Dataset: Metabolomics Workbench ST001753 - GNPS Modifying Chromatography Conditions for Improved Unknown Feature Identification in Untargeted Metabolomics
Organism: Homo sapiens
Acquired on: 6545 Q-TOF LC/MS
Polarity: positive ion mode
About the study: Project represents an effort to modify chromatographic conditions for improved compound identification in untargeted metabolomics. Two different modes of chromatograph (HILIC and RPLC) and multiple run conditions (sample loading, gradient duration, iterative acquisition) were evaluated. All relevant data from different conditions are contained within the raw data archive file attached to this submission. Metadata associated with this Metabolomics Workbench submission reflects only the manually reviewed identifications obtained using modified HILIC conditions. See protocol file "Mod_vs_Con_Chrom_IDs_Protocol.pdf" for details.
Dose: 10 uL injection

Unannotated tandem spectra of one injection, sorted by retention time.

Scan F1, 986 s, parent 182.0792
```
58.0657|396,
110.0541|1000,
111.0772|177,
154.0813|681,
165.1838|270,
182.0762|715
```

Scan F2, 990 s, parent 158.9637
```
46.0178|842,
88.0764|467,
90.9766|1000,
102.0894|139,
144.0870|508
```

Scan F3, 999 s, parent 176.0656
```
87.0408|676,
99.9852|62,
160.0759|500,
160.1026|76,
176.0651|1000
```

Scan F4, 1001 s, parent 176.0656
```
100.1095|591,
100.1383|44,
148.1143|1000,
161.0927|140,
176.0660|945
```

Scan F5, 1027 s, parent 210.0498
```
83.0875|331,
117.9841|112,
118.9922|293,
169.1164|84,
192.1114|312,
210.0511|1000
```

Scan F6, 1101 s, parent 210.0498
```
55.0541|120,
95.0846|53,
114.9779|121,
118.9960|256,
119.0175|36,
119.0668|327,
152.0702|96,
182.1881|158,
210.0488|1000
```

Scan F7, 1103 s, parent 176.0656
```
59.0479|1000,
59.0722|29,
60.0808|74,
106.0671|377,
176.0652|391
```

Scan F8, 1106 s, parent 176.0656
```
58.0663|714,
148.1108|670,
148.1469|43,
176.0662|1000
```

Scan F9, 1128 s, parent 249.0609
```
51.0248|57,
57.0343|20,
117.9852|146,
249.0606|1000
```

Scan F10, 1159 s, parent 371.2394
```
45.0324|27,
45.0447|84,
59.0591|110,
89.0586|117,
97.1019|107,
133.0864|123,
142.9950|54,
143.0186|13,
155.0585|107,
164.1055|39,
196.0358|11,
229.0500|12,
252.1524|19,
268.2629|71,
283.0950|76,
294.1108|16,
336.2868|14,
343.1002|20,
371.2404|1000
```

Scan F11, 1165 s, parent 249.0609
```
117.9841|25,
118.9921|107,
120.0808|144,
162.0847|76,
207.1203|61,
231.1185|101,
232.0286|28,
249.0611|1000
```

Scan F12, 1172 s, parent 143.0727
```
90.0435|85,
97.0826|77,
104.0504|173,
104.0881|19,
115.0530|302,
116.0603|303,
117.0559|157,
128.0612|96,
143.0721|1000
```

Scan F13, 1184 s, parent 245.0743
```
60.0812|222,
83.0193|221,
87.0923|757,
108.9981|84,
245.0709|1000
```

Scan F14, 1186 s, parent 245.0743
```
58.0664|217,
62.0565|21,
143.0312|64,
177.1636|15,
191.8700|15,
245.0753|1000
```

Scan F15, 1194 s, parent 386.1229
```
96.0879|90,
118.0865|24,
121.0979|20,
133.0807|35,
138.0639|72,
160.0301|139,
226.1758|28,
228.1885|32,
248.0849|67,
249.0618|771,
250.0674|58,
266.0978|66,
298.1315|33,
301.1423|67,
322.2726|22,
350.0936|47,
368.1112|107,
369.0915|46,
386.1260|1000
```

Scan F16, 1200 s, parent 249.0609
```
62.9799|66,
69.0719|178,
69.0947|15,
117.9871|137,
118.9937|75,
120.0034|20,
136.1153|111,
136.1385|18,
136.1656|6,
221.0895|37,
231.1870|23,
249.0611|1000
```

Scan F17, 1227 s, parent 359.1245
```
45.0428|22,
59.0593|76,
127.1329|12,
139.1116|6,
155.0710|66,
177.0854|121,
197.0788|7,
203.0797|19,
207.1002|132,
211.0931|50,
221.0900|20,
239.0957|23,
240.0945|22,
313.1065|12,
327.2236|21,
341.1131|23,
342.1187|28,
344.9190|6,
352.1487|13,
359.1252|1000
```

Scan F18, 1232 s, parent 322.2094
```
78.9854|88,
97.0250|84,
110.0629|297,
111.0774|27,
124.8346|14,
126.0232|121,
138.1256|133,
145.0975|54,
167.9570|114,
202.1473|109,
202.1885|16,
203.1257|117,
219.0828|24,
240.1166|41,
249.1914|29,
277.1889|527,
278.7006|92,
304.1435|172,
305.1780|203,
322.2106|1000
```

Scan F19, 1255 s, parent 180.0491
```
56.0494|1000,
56.0822|45,
122.0581|321,
123.0890|345,
123.1275|63,
137.0414|383,
151.0643|146,
163.1179|148
```

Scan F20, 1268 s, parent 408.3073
```
45.0339|470,
57.0317|187,
78.9854|278,
81.0191|639,
94.0244|595,
95.0487|427,
106.0481|261,
107.0688|207,
108.0416|702,
122.0580|489,
136.0738|406,
150.0871|157,
191.1355|149,
195.1222|771,
207.1568|288,
221.1732|259,
226.9664|234,
235.0901|185,
235.1908|278,
236.1591|424,
250.1767|863,
266.1702|478,
278.1773|305,
306.2007|273,
321.1643|221,
390.2049|228,
390.2982|282,
408.3130|1000
```

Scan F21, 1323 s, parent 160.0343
```
72.0801|1000,
101.0591|123
```

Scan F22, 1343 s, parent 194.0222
```
107.0487|140,
122.1003|66,
135.0446|1000,
135.0823|293,
148.1123|205
```

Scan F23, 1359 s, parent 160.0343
```
133.0513|124,
144.0733|176,
144.0984|24,
160.0361|1000
```

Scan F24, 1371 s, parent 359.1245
```
59.0607|14,
106.0851|30,
133.0860|27,
160.0351|29,
162.0483|26,
177.0869|318,
197.0823|27,
221.0844|13,
222.0688|38,
239.1016|112,
240.1179|10,
283.0941|10,
283.1523|31,
314.1714|21,
341.1105|57,
341.9287|13,
342.8820|21,
342.9067|7,
343.0364|15,
359.1245|1000
```

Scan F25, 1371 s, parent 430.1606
```
45.0451|432,
45.0707|16,
71.0723|81,
118.0866|30,
125.0222|25,
137.0546|22,
160.0367|44,
161.1252|10,
209.1116|20,
239.1549|12,
285.0902|39,
293.0984|27,
294.1088|15,
311.2909|72,
315.1155|23,
362.1603|12,
371.2382|61,
413.1454|31,
430.1610|1000
```

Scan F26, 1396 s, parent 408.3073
```
45.0455|565,
64.9748|117,
81.0174|833,
89.0584|1000,
94.0264|349,
97.0624|309,
108.0411|294,
121.0264|108,
122.0574|205,
162.0504|425,
178.1202|448,
180.1029|405,
192.1358|279,
193.1223|103,
195.1213|527,
196.1275|160,
206.1489|209,
220.1676|272,
223.0942|187,
225.1206|333,
236.1634|199,
250.1775|397,
253.1176|452,
254.0993|386,
266.1688|223,
278.1668|110,
373.1344|154,
408.3091|125
```

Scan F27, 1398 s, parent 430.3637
```
45.0453|1000,
59.0612|45,
151.0698|34,
185.1544|54,
186.1534|35,
195.0985|35,
269.1350|35,
276.1625|34,
321.8400|26,
372.0264|33,
388.1087|22,
395.3222|22,
400.1247|24
```

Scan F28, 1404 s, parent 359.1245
```
44.0204|104,
45.0447|118,
71.0622|12,
71.0842|30,
95.0876|46,
123.0407|74,
137.0565|28,
162.0491|16,
177.0872|433,
197.0747|65,
204.0590|66,
207.0980|245,
207.1470|18,
208.1009|53,
221.0866|127,
313.1985|33,
340.8491|26,
341.1141|98,
359.1250|1000
```

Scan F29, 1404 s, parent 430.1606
```
45.0447|396,
89.0602|38,
148.0640|25,
158.9630|34,
162.0464|13,
191.1025|28,
255.1211|15,
269.1281|19,
290.2669|22,
297.1664|10,
311.2975|33,
359.1161|17,
395.2907|17,
430.1614|1000
```

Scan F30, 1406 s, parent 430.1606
```
45.0451|462,
45.0703|12,
90.9744|48,
118.0862|29,
138.0680|24,
158.9623|57,
163.1105|15,
185.1524|12,
191.1002|12,
226.9507|42,
270.9012|14,
298.1693|30,
311.1353|20,
311.2914|16,
312.1355|24,
329.1891|14,
389.1066|30,
394.1415|19,
430.1612|1000
```

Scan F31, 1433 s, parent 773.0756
```
148.0001|27,
273.0176|28,
398.0333|260,
523.0479|1000,
524.0494|95,
648.0644|28,
773.0749|111
```

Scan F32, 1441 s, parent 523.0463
```
59.0613|41,
67.0524|30,
97.0653|30,
104.1057|25,
147.9696|55,
148.0040|1000,
148.0499|23,
149.0063|136,
273.0165|760,
274.0168|92,
301.2040|23,
384.1285|33,
398.0311|53,
421.1887|98,
441.7892|46,
450.1486|27
```

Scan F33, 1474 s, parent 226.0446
```
57.0315|187,
58.0637|510,
69.0688|794,
71.0474|117,
83.0868|1000,
83.1197|65,
85.0642|391,
97.0618|465,
107.0826|505,
181.1662|387,
183.1141|358,
190.0797|235,
211.0552|440,
226.0453|755
```

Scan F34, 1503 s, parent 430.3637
```
45.0450|1000,
111.0781|42,
214.1398|35,
223.0920|26,
243.0229|26
```

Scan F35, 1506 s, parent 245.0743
```
108.0867|67,
124.0796|116,
125.0312|51,
143.0278|109,
227.1720|48,
228.0396|139,
228.0908|10,
228.1041|11,
245.0748|1000
```

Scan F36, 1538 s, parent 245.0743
```
115.0872|543,
115.1281|29,
135.0662|459,
135.1049|26,
142.0874|292,
149.0593|396,
185.0919|199,
199.1452|203,
205.1059|202,
245.0743|1000
```

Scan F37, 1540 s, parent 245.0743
```
118.9976|110,
199.1168|315,
245.0731|1000
```

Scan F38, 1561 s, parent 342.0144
```
57.0712|61,
71.0841|23,
124.0083|56,
142.9445|29,
155.0031|94,
166.0517|57,
194.0164|183,
197.1666|21,
208.1658|12,
210.0462|424,
211.0459|88,
236.0214|112,
238.0079|62,
252.0158|30,
254.0347|262,
254.0707|22,
255.0370|29,
297.9915|79,
298.0247|341,
299.0233|11,
324.0015|88,
342.0162|1000
```

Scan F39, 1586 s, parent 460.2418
```
45.0447|483,
59.0478|167,
83.0849|30,
89.0590|508,
92.0568|68,
95.0863|154,
103.0380|1000,
103.0741|33,
104.0419|33,
133.0869|549,
135.0798|68,
137.0561|47,
140.1424|264,
147.0646|328,
147.0969|120,
177.1109|49,
195.0986|222,
202.9916|105,
207.1196|127,
208.1378|84,
280.1407|56,
299.9025|65,
323.1711|22,
340.0179|31,
387.1166|103,
398.0305|31,
401.9385|166,
443.2023|121
```

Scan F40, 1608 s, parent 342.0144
```
61.0284|95,
111.0110|79,
143.0070|88,
154.9698|26,
155.0001|22,
163.0746|65,
166.0547|220,
194.0123|61,
198.9923|53,
199.1506|90,
210.0443|498,
211.0413|31,
236.0297|71,
238.0034|42,
241.1546|36,
250.1573|53,
251.2641|19,
254.0353|281,
255.0327|135,
280.0123|17,
298.0229|193,
299.0201|22,
342.0153|1000
```

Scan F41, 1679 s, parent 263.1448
```
45.0444|131,
70.0356|126,
71.0687|150,
72.0817|281,
72.1044|24,
73.0833|231,
84.0816|159,
87.0408|163,
90.0539|195,
96.0832|146,
105.0669|39,
119.0128|33,
130.0850|160,
131.0893|74,
132.0761|1000,
138.0918|154,
139.0913|61,
151.0915|29,
161.0644|67,
165.0887|184,
176.0785|144,
199.1185|133,
215.2152|95,
217.1235|115,
217.1511|39,
246.0583|65
```

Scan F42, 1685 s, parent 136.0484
```
68.0146|155,
81.0538|678,
86.0947|781,
91.0524|289,
108.0514|1000,
109.0094|386,
109.0271|208
```

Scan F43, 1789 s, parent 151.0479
```
41.0385|1000,
41.0620|73,
45.0327|917,
45.0568|54,
55.0165|278,
94.0501|212,
108.0701|491,
109.0734|985,
109.1038|84
```

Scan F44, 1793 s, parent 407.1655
```
45.0455|94,
95.0830|20,
123.0793|110,
151.0468|1000,
310.1848|25,
311.1624|23
```

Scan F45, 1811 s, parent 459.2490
```
45.0454|1000,
59.0599|75,
119.0842|174,
135.0785|97,
189.1590|115,
195.1222|114,
214.1405|21,
228.1363|30,
259.1523|33,
281.1390|30,
333.1703|30,
339.0396|52,
356.1548|33,
441.8058|41
```

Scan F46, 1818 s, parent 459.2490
```
45.0136|83,
45.0446|1000,
46.0486|120,
73.0271|57,
95.0845|104,
119.0836|45,
120.0873|89,
122.0912|21,
123.0379|32,
129.0528|60,
193.1250|35,
227.2019|28,
259.1738|32,
318.8514|102,
340.0402|124
```

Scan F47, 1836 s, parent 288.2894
```
44.0509|251,
45.0344|134,
46.0393|119,
57.0688|149,
70.0665|241,
71.0849|112,
88.0740|39,
106.0873|317,
106.1129|19,
116.0654|45,
118.0785|31,
151.0829|190,
172.0392|124,
199.0570|86,
227.2023|85,
271.1284|162,
271.1611|79,
288.2869|1000
```

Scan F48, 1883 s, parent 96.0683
```
54.0340|183,
81.0447|1000
```

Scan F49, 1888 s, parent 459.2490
```
45.0450|1000,
89.0596|76,
91.0374|48,
119.0827|36,
122.0510|64,
183.0585|79,
185.1519|51,
196.1013|113,
211.0992|80,
229.1540|121,
240.2103|39,
291.1134|21,
328.2027|81,
339.4017|30,
415.9508|26
```

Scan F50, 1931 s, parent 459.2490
```
45.0223|53,
45.0455|1000,
59.0592|72,
74.0590|36,
89.0576|101,
104.0709|24,
119.0829|44,
131.0849|27,
137.0571|32,
147.0605|32,
253.1362|29,
281.1393|159,
281.9561|31,
347.1710|22,
441.7974|42
```

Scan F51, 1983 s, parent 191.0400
```
62.0587|553,
68.9970|1000,
81.0439|353,
85.0279|293,
107.0597|453,
135.0765|270,
191.0363|208
```
